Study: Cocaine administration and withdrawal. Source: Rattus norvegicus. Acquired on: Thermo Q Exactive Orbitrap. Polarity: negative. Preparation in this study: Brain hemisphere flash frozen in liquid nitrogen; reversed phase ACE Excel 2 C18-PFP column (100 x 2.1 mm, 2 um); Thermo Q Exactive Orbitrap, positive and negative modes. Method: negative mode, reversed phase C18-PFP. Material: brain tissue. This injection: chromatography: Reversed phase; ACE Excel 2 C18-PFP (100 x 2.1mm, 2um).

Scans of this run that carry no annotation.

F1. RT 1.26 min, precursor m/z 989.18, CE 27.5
383.13=8,
485.15=79,
503.09=5,
545.32=4,
604.99=25,
664.53=8,
665.15=70,
707.33=9,
749.05=26,
767.08=9,
827.12=100,
869.31=9,
911.03=29,
928.96=8

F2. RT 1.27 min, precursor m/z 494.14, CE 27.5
161.05=64,
230.12=8,
239.22=7,
252.10=14,
280.33=7,
310.39=7,
339.16=19,
372.42=6,
383.26=9,
396.19=24,
412.94=6,
434.21=100,
454.50=15,
455.22=10,
464.09=19,
471.30=10,
472.82=14,
485.46=18

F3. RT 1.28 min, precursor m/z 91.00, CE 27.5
58.90=6,
70.91=8,
88.97=4,
90.99=100

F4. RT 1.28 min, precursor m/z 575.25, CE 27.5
185.06=4,
243.40=9,
314.93=3,
391.19=9,
419.03=5,
494.17=35,
495.25=14,
498.90=6,
515.38=80,
528.35=4,
532.22=4,
536.05=100,
536.67=5,
545.17=96,
551.08=4,
557.12=10

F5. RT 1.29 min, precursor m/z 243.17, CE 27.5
108.98=8,
109.99=6,
152.07=3,
184.02=100,
185.06=6,
198.11=3,
224.13=7

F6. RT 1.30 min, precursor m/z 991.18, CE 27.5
502.98=14,
504.00=11,
545.28=11,
546.30=13,
604.95=18,
606.01=21,
665.13=44,
666.04=71,
708.35=14,
749.07=11,
750.03=27,
766.82=8,
767.90=12,
827.07=34,
828.09=100,
911.20=9,
912.20=40,
972.13=20

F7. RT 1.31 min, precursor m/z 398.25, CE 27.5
175.04=4,
218.01=100,
219.13=11

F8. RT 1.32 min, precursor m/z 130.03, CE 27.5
130.01=100

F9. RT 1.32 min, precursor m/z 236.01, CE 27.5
192.09=100

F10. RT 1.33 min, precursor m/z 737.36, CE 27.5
485.09=3,
575.01=13,
596.31=27,
617.35=7,
626.04=15,
649.42=3,
656.21=100,
657.06=4,
664.92=7,
677.30=89,
698.20=78,
707.16=63

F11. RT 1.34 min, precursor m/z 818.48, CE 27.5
617.42=4,
656.15=18,
677.34=26,
698.15=12,
707.11=24,
737.20=100,
737.90=9,
758.25=53,
779.19=72,
779.86=8,
788.18=35

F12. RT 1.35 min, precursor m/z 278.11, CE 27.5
101.06=8,
116.09=14,
158.12=6,
160.92=11,
188.02=100,
218.09=13,
230.08=50,
260.15=11

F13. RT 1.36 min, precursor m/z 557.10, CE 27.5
188.10=13,
230.16=5,
277.99=100

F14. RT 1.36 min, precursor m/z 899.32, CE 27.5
484.85=4,
647.15=8,
665.21=3,
698.30=7,
707.22=6,
737.06=41,
737.80=5,
758.21=16,
779.23=29,
788.23=11,
809.22=3,
818.15=100,
827.07=6,
839.22=52,
860.19=80,
869.36=37

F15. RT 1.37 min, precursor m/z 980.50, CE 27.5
485.23=6,
647.08=5,
779.26=7,
779.87=4,
809.21=6,
818.23=47,
827.00=5,
839.37=19,
860.27=23,
860.93=4,
869.38=18,
899.30=100,
920.30=41,
920.91=8,
941.21=57,
941.89=9,
950.21=23,
951.03=7

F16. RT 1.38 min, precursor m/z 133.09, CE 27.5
133.14=100

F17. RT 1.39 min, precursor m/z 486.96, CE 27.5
243.04=100

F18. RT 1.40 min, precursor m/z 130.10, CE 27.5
129.95=100

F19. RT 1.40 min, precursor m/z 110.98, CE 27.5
110.99=100

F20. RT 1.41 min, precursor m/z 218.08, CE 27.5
87.95=100,
146.06=8

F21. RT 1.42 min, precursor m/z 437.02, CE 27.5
218.12=100

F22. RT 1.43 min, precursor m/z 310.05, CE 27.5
147.97=9,
220.01=100,
232.07=3,
249.92=6,
262.06=53,
292.06=5

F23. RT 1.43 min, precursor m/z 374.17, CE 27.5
124.98=100,
125.99=6,
133.94=7,
154.09=3,
175.96=6,
187.97=53,
189.08=4,
248.05=19,
249.01=4,
273.00=3,
287.15=3,
331.18=10

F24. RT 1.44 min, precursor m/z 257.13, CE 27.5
124.99=100

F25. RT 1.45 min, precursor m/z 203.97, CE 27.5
159.96=100,
161.01=5

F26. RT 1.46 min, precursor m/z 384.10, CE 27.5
128.96=6,
134.92=100,
176.04=20,
188.00=23,
248.03=69,
254.06=10,
283.03=5

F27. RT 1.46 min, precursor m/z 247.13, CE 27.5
117.98=100,
127.93=51

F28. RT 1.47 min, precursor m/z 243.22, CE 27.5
180.00=7,
198.00=100,
199.11=7,
200.24=5,
201.09=14

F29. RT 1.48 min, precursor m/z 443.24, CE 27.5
282.18=6,
314.31=6,
326.12=86,
327.22=15,
339.22=10,
340.18=8,
355.20=14,
357.21=24,
358.27=6,
381.20=47,
382.19=11,
383.13=7,
399.19=63,
400.38=22,
401.18=100,
402.18=23,
425.12=28,
426.19=5

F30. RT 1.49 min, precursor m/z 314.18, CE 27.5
152.11=100
